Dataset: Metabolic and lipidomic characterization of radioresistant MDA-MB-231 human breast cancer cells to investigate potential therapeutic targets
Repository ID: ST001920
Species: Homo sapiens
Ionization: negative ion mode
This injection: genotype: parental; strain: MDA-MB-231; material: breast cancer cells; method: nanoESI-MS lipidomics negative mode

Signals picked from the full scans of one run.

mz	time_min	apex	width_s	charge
888.6	1.88	4.3e3	5	-
615.1	1.88	2.9e3	5	-
750.6	1.88	2.8e3	10	-
1041.2	1.88	2.6e3	7	-
1041.7	1.88	2.5e3	9	-
1030.3	1.88	2.4e3	3	-
558.4	1.88	3.7e3	5	-
622.4	1.88	2.6e3	3	-
816.4	1.88	2.5e3	3	-
511.0	1.89	4.6e3	2	-
861.6	1.89	4.5e3	3	-
508.8	1.89	3.6e3	2	-
806.8	1.89	2.8e3	2	-
621.8	1.89	2.2e3	6	-
534.6	1.89	5.1e3	2	-
509.0	1.89	4.5e3	2	-
809.9	1.89	3.4e3	7	-
883.6	1.89	2.9e3	7	1
593.1	1.89	3.6e3	5	-
552.2	1.89	3.5e3	14	-
746.6	1.89	2.6e3	4	-
512.3	1.89	2.3e3	11	-
722.5	1.89	2.3e3	8	-
748.6	1.89	3.9e3	3	-
1062.8	1.89	2.7e3	4	-
568.6	1.89	3.7e3	1	-
719.7	1.89	3.2e3	6	1
590.4	1.89	2.8e3	2	-
511.5	1.89	2.7e3	1	-
883.3	1.89	2.5e3	4	-
812.3	1.89	2.3e3	3	-
818.6	1.90	4.2e3	2	1
576.1	1.90	3.7e3	12	-
567.2	1.90	3.5e3	4	-
591.2	1.90	3.3e3	7	-
559.3	1.90	5.6e3	1	-
595.4	1.90	5.2e3	2	-
836.7	1.90	3.1e3	2	-
1038.7	1.90	2.5e3	3	-
639.4	1.90	2.5e3	6	-
1069.0	1.90	2.4e3	6	-
887.1	1.90	3.0e3	1	-
643.2	1.90	2.3e3	4	-
886.6	1.90	5.0e3	4	-
538.0	1.90	4.3e3	5	-
597.4	1.90	4.1e3	10	-
804.9	1.90	2.6e3	2	-
809.2	1.90	4.3e3	15	-
511.2	1.90	3.5e3	2	-
626.3	1.90	2.8e3	9	-
864.7	1.91	3.4e3	6	-
538.8	1.91	3.3e3	2	-
783.6	1.91	2.4e3	1	-
592.2	1.91	4.9e3	5	-
591.6	1.91	3.8e3	2	-
775.5	1.91	2.8e3	8	-
560.6	1.91	4.2e3	1	-
580.2	1.91	4.2e3	5	-
558.0	1.91	3.3e3	3	-
719.6	1.91	3.2e3	3	-
775.6	1.91	2.8e3	5	-
776.5	1.91	3.1e3	5	-
617.4	1.91	3.0e3	3	-
589.7	1.91	2.7e3	3	-
508.5	1.92	2.6e3	3	-
718.6	1.92	4.6e3	3	-
509.1	1.92	4.4e3	3	-
807.3	1.92	4.3e3	4	-
614.1	1.92	3.3e3	6	-
837.6	1.92	2.9e3	12	-
606.6	1.92	2.6e3	3	-
721.5	1.92	2.5e3	5	-
632.6	1.92	2.4e3	4	-
790.4	1.92	4.2e3	7	-
533.1	1.92	2.5e3	6	-
1086.8	1.92	2.3e3	2	-
871.5	1.92	2.3e3	5	-
578.1	1.92	5.2e3	9	-
722.7	1.92	3.2e3	2	1
746.6	1.92	2.6e3	3	-
831.2	1.92	2.5e3	6	-
846.4	1.92	2.4e3	8	1
549.6	1.92	2.4e3	4	-
648.1	1.92	2.4e3	7	-
658.1	1.92	2.2e3	3	-
624.3	1.93	3.0e3	5	-
561.7	1.93	4.8e3	2	-
861.7	1.93	3.8e3	2	-
539.6	1.93	2.9e3	2	-
580.8	1.93	2.8e3	6	-
774.4	1.93	2.4e3	8	-
642.1	1.93	2.9e3	7	-
745.6	1.93	2.3e3	5	-
748.8	1.93	4.1e3	2	1
592.8	1.93	3.0e3	4	-
820.5	1.93	2.5e3	4	1
644.2	1.93	2.4e3	3	-
568.3	1.93	5.6e3	1	-
611.2	1.93	4.8e3	1	-
509.1	1.93	4.4e3	2	-
